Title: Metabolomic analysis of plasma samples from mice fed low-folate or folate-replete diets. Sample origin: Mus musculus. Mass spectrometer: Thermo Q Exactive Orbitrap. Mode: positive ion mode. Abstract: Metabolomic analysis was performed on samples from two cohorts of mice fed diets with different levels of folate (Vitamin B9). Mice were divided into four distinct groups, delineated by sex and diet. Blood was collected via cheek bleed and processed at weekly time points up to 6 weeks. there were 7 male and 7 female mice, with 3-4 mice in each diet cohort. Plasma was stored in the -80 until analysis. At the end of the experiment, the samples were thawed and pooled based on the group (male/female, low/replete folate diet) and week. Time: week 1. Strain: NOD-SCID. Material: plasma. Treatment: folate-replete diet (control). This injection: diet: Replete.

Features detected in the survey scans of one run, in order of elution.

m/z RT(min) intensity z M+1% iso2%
815.745 17.91 3.0e5 - - -
773.754 17.91 3.0e5 - - -
466.886 17.91 2.8e5 - - -
946.791 17.91 2.8e5 - - -
593.330 17.91 2.7e5 - - -
750.301 17.91 2.6e5 - - -
192.167 17.91 2.6e5 - - -
822.739 17.91 2.5e5 - - -
877.746 17.91 2.5e5 - - -
380.849 17.91 2.3e5 - - -
613.339 17.91 2.3e5 - - -
679.270 17.91 2.2e5 - - -
666.320 17.91 1.9e5 - - -
212.089 17.91 1.8e5 - - -
234.937 17.91 1.7e5 - - -
72.758 17.91 1.4e5 - - -
844.773 17.93 9.5e5 - - -
477.846 17.93 9.5e5 - - -
234.905 17.93 8.1e5 - - -
274.894 17.93 8.1e5 - - -
528.856 17.93 8.1e5 - - -
954.682 17.93 7.9e5 - - -
601.847 17.93 7.6e5 - - -
252.025 17.93 7.4e5 - - -
274.897 17.93 6.7e5 - - -
234.908 17.93 6.6e5 - - -
802.782 17.93 6.3e5 - - -
866.759 17.93 5.4e5 - - -
959.756 17.93 4.1e5 - - -
84.963 17.93 3.9e5 - - -
340.860 17.93 3.8e5 - - -
751.772 17.93 3.7e5 - - -
593.805 17.93 3.7e5 - - -
635.320 17.93 3.5e5 - - -
169.980 17.93 3.5e5 - - -
553.313 17.93 3.3e5 - - -
937.774 17.93 3.2e5 - - -
939.748 17.93 3.2e5 - - -
606.293 17.93 3.1e5 - - -
837.720 17.93 3.0e5 - - -
